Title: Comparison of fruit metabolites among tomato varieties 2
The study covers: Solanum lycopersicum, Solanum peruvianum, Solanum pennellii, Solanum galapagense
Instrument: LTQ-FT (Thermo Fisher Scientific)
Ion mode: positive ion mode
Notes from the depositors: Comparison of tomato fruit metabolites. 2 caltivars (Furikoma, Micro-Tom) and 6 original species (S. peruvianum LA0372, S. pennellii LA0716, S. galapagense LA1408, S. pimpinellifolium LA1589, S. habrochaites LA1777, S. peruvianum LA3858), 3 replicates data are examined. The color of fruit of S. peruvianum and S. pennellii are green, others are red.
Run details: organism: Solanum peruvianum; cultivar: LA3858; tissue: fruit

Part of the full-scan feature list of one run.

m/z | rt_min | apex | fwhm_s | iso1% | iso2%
380.033 | 14.65 | 9.8e4 | 8 | - | -
584.218 | 14.65 | 6.1e4 | 8 | - | -
567.191 | 14.65 | 2.9e4 | 8 | - | -
405.139 | 14.65 | 2.3e4 | 7 | - | -
220.118 | 14.68 | 9.5e4 | 5 | - | -
195.088 | 14.68 | 1.7e4 | 27 | - | -
1103.700 | 14.68 | 1.1e4 | 39 | - | -
198.185 | 14.71 | 1.5e4 | 71 | - | -
224.186 | 14.71 | 1.3e4 | 44 | - | -
612.207 | 14.71 | 1.2e4 | 22 | - | -
345.118 | 14.74 | 4.2e4 | 9 | - | -
1101.655 | 14.74 | 6.4e3 | 23 | - | -
507.170 | 14.77 | 6.0e4 | 9 | 16 | -
165.167 | 14.77 | 4.2e4 | 5 | - | -
316.085 | 14.80 | 2.9e4 | 7 | - | -
143.118 | 14.80 | 1.2e4 | 24 | - | -
379.038 | 14.83 | 5.1e4 | 283 | - | -
142.097 | 14.83 | 3.4e4 | 21 | - | -
295.139 | 14.83 | 1.8e4 | 7 | - | -
199.029 | 14.83 | 7.8e3 | 19 | - | -
222.043 | 14.86 | 2.6e4 | 12 | - | -
266.232 | 14.89 | 2.7e4 | 26 | - | -
207.159 | 14.89 | 1.3e4 | 19 | - | -
486.160 | 14.92 | 2.7e4 | 12 | - | -
381.035 | 14.92 | 1.8e4 | 17 | - | -
291.107 | 14.95 | 5.9e4 | 5 | 20 | -
266.162 | 14.95 | 4.4e4 | 9 | - | -
531.317 | 14.95 | 2.9e4 | 5 | - | -
203.139 | 14.95 | 9.5e3 | 9 | - | -
469.347 | 14.95 | 4.8e3 | 16 | - | -
252.217 | 14.98 | 1.4e4 | 63 | - | -
294.264 | 15.00 | 2.4e4 | 41 | - | -
239.212 | 15.00 | 9.3e3 | 65 | - | -
648.157 | 15.00 | 7.4e3 | 35 | - | -
1123.677 | 15.00 | 7.0e3 | 27 | - | -
309.191 | 15.03 | 8.8e4 | 7 | - | -
631.198 | 15.03 | 6.3e4 | 7 | - | -
736.187 | 15.03 | 4.8e4 | 7 | - | -
249.206 | 15.03 | 3.4e4 | 9 | - | -
648.170 | 15.06 | 5.3e4 | 16 | 24 | -
266.232 | 15.06 | 2.6e4 | 24 | - | -
1495.789 | 15.09 | 1.0e4 | 34 | - | -
573.238 | 15.12 | 2.8e4 | 13 | - | -
1118.720 | 15.15 | 1.8e4 | 90 | 62 | -
818.912 | 15.15 | 1.3e4 | 19 | - | -
380.042 | 15.15 | 5.7e3 | 61 | - | -
261.144 | 15.19 | 2.2e4 | 7 | - | -
537.527 | 15.19 | 1.3e4 | 9 | - | -
142.097 | 15.22 | 3.9e4 | 25 | - | -
581.207 | 15.22 | 3.2e4 | 7 | - | -
402.176 | 15.22 | 8.1e3 | 9 | - | -
342.176 | 15.25 | 6.5e4 | 7 | - | -
143.118 | 15.27 | 1.3e4 | 37 | - | -
551.351 | 15.27 | 1.0e4 | 21 | - | -
810.934 | 15.27 | 7.1e3 | 17 | - | -
537.181 | 15.31 | 2.6e4 | 6 | - | -
324.207 | 15.31 | 1.1e4 | 56 | - | -
539.620 | 15.31 | 1.1e4 | 41 | - | -
524.197 | 15.34 | 3.3e4 | 10 | - | -
381.035 | 15.34 | 1.6e4 | 30 | - | -
345.118 | 15.37 | 4.9e4 | 8 | - | -
522.218 | 15.37 | 1.9e4 | 8 | - | -
377.034 | 15.37 | 5.7e3 | 10 | - | -
236.184 | 15.41 | 3.9e4 | 39 | - | -
207.159 | 15.41 | 1.0e4 | 18 | - | -
610.294 | 15.41 | 7.2e3 | 27 | - | -
610.273 | 15.44 | 2.1e4 | 163 | - | -
391.284 | 15.44 | 1.1e4 | 48 | - | -
488.169 | 15.48 | 5.5e4 | 8 | - | -
235.182 | 15.48 | 1.8e4 | 12 | - | -
235.175 | 15.48 | 4.7e3 | 25 | - | -
377.041 | 15.51 | 5.8e4 | 154 | - | -
266.232 | 15.51 | 2.6e4 | 14 | - | -
522.181 | 15.51 | 2.3e4 | 8 | - | -
378.039 | 15.51 | 2.0e4 | 96 | - | -
660.170 | 15.51 | 2.0e4 | 8 | - | -
343.102 | 15.51 | 1.7e4 | 10 | - | -
359.750 | 15.51 | 1.2e4 | 31 | - | -
224.186 | 15.51 | 1.2e4 | 20 | - | -
1139.649 | 15.51 | 9.3e3 | 22 | - | -
269.814 | 15.51 | 9.3e3 | 19 | - | -
284.207 | 15.54 | 5.1e4 | 10 | - | -
392.148 | 15.54 | 2.2e4 | 16 | - | -
195.087 | 15.54 | 1.5e4 | 41 | - | -
505.154 | 15.54 | 1.5e4 | 12 | - | -
250.209 | 15.54 | 7.4e3 | 18 | - | -
217.040 | 15.57 | 5.3e3 | 16 | - | -
325.113 | 15.61 | 2.6e4 | 10 | - | -
381.139 | 15.61 | 1.2e4 | 8 | - | -
811.416 | 15.64 | 8.6e4 | 523 | - | -
698.250 | 15.64 | 5.4e4 | 10 | - | -
681.224 | 15.64 | 2.5e4 | 8 | - | -
609.290 | 15.64 | 2.2e4 | 204 | - | -
810.378 | 15.64 | 1.1e4 | 93 | - | -
236.114 | 15.64 | 9.0e3 | 47 | - | -
810.432 | 15.67 | 1.1e4 | 30 | 50 | -
377.041 | 15.71 | 5.2e4 | 40 | - | -
163.123 | 15.71 | 4.8e4 | 8 | - | -
239.212 | 15.71 | 1.2e4 | 18 | - | -
595.223 | 15.74 | 4.6e4 | 8 | 29 | -
142.097 | 15.74 | 3.9e4 | 8 | - | -
469.354 | 15.74 | 2.0e4 | 17 | - | -
1103.700 | 15.77 | 1.1e4 | 66 | - | -
265.155 | 15.80 | 4.5e4 | 7 | - | -
294.264 | 15.80 | 2.4e4 | 24 | - | -
541.281 | 15.80 | 1.4e4 | 70 | - | -
207.159 | 15.80 | 1.2e4 | 56 | - | -
236.184 | 15.83 | 4.2e4 | 25 | - | -
249.206 | 15.86 | 3.3e4 | 38 | - | -
142.097 | 15.90 | 4.2e4 | 12 | - | -
293.150 | 15.90 | 3.2e4 | 10 | - | -
435.837 | 15.90 | 2.0e4 | 12 | - | -
488.176 | 15.90 | 1.9e4 | 10 | - | -
810.935 | 15.90 | 7.2e3 | 30 | - | -
1026.127 | 15.93 | 5.9e4 | 8 | - | -
1367.836 | 15.93 | 4.6e4 | 8 | 249 | -
1368.108 | 15.93 | 2.2e4 | 8 | - | -
503.176 | 15.93 | 1.7e4 | 10 | - | -
810.880 | 15.93 | 1.1e4 | 41 | - | -
380.032 | 15.97 | 8.9e4 | 10 | - | -
195.088 | 15.97 | 1.7e4 | 47 | - | -
457.155 | 16.00 | 8.5e4 | 8 | - | -
345.118 | 16.00 | 6.4e4 | 10 | - | -
325.113 | 16.00 | 2.6e4 | 12 | - | -
475.166 | 16.00 | 1.5e4 | 8 | - | -
652.272 | 16.03 | 5.7e4 | 6 | - | -
463.181 | 16.03 | 3.1e4 | 6 | - | -
266.232 | 16.03 | 2.6e4 | 22 | - | -
818.913 | 16.03 | 1.5e4 | 14 | - | -
653.254 | 16.03 | 1.3e4 | 14 | - | -
217.040 | 16.03 | 8.3e3 | 18 | - | -
355.102 | 16.07 | 3.6e4 | 8 | - | -
199.029 | 16.07 | 1.0e4 | 58 | - | -
294.264 | 16.13 | 2.7e4 | 14 | - | -
1119.724 | 16.13 | 1.0e4 | 18 | - | -
391.283 | 16.13 | 8.5e3 | 10 | - | -
142.097 | 16.16 | 4.6e4 | 18 | - | -
517.155 | 16.16 | 1.8e4 | 10 | - | -
359.750 | 16.16 | 1.1e4 | 16 | - | -
269.812 | 16.16 | 9.0e3 | 14 | - | -
436.173 | 16.20 | 2.2e4 | 10 | - | -
249.206 | 16.23 | 3.5e4 | 45 | - | -
811.917 | 16.23 | 2.9e4 | 278 | - | -
343.102 | 16.23 | 2.6e4 | 8 | - | -
198.185 | 16.23 | 1.4e4 | 14 | - | -
266.232 | 16.27 | 2.8e4 | 10 | - | -
378.038 | 16.27 | 2.0e4 | 18 | - | -
143.118 | 16.27 | 1.4e4 | 38 | - | -
309.998 | 16.27 | 1.1e4 | 108 | - | -
360.184 | 16.30 | 8.3e4 | 6 | - | -
308.001 | 16.30 | 1.3e4 | 32 | - | -
380.032 | 16.33 | 9.7e4 | 51 | - | -
142.097 | 16.33 | 4.8e4 | 21 | - | -
810.882 | 16.33 | 1.0e4 | 10 | - | -
375.128 | 16.36 | 8.1e4 | 9 | - | -
325.092 | 16.36 | 6.2e4 | 7 | - | -
1334.809 | 16.36 | 2.5e4 | 7 | 190 | -
1335.090 | 16.36 | 1.4e4 | 7 | 133 | -
1336.425 | 16.36 | 7.4e3 | 11 | - | -
810.397 | 16.39 | 2.1e4 | 12 | - | -
610.295 | 16.39 | 7.4e3 | 50 | - | -
445.204 | 16.42 | 5.9e4 | 9 | - | -
709.244 | 16.42 | 3.8e4 | 9 | - | -
345.118 | 16.42 | 1.9e4 | 7 | - | -
505.155 | 16.45 | 5.2e4 | 7 | - | -
325.113 | 16.45 | 5.0e4 | 7 | - | -
428.213 | 16.45 | 2.7e4 | 7 | - | -
401.114 | 16.45 | 2.6e4 | 7 | - | -
394.306 | 16.45 | 1.1e4 | 18 | - | -
773.214 | 16.48 | 9.2e4 | 7 | - | -
265.143 | 16.48 | 4.1e4 | 7 | - | -
462.233 | 16.48 | 3.4e4 | 7 | - | -
195.088 | 16.48 | 1.5e4 | 51 | - | -
382.029 | 16.48 | 1.4e4 | 19 | - | -
376.045 | 16.48 | 7.5e3 | 42 | - | -
266.232 | 16.51 | 2.8e4 | 12 | - | -
277.166 | 16.54 | 8.7e4 | 9 | - | -
239.212 | 16.54 | 1.0e4 | 42 | - | -
391.284 | 16.54 | 8.2e3 | 22 | - | -
343.102 | 16.57 | 9.6e4 | 9 | - | -
416.064 | 16.57 | 5.2e4 | 7 | - | -
143.118 | 16.57 | 1.3e4 | 28 | - | -
610.212 | 16.57 | 1.1e4 | 56 | - | -
291.180 | 16.60 | 2.1e4 | 12 | - | -
441.322 | 16.65 | 7.6e4 | 8 | - | -
207.146 | 16.65 | 7.5e4 | 7 | - | -
336.155 | 16.65 | 5.2e4 | 7 | - | -
455.347 | 16.65 | 4.5e4 | 8 | - | -
333.118 | 16.68 | 2.4e4 | 8 | - | -
273.170 | 16.71 | 1.4e4 | 13 | - | -
337.187 | 16.74 | 6.0e4 | 6 | - | -
505.155 | 16.74 | 3.2e4 | 6 | - | -
609.228 | 16.74 | 2.7e4 | 6 | 39 | -
469.354 | 16.74 | 2.0e4 | 31 | - | -
299.112 | 16.76 | 4.6e4 | 8 | - | -
621.166 | 16.76 | 4.1e4 | 6 | - | -
460.145 | 16.79 | 2.9e4 | 6 | - | -
278.707 | 16.86 | 5.1e4 | 6 | - | -
394.312 | 16.86 | 1.5e4 | 14 | - | -
266.232 | 16.88 | 2.7e4 | 22 | - | -
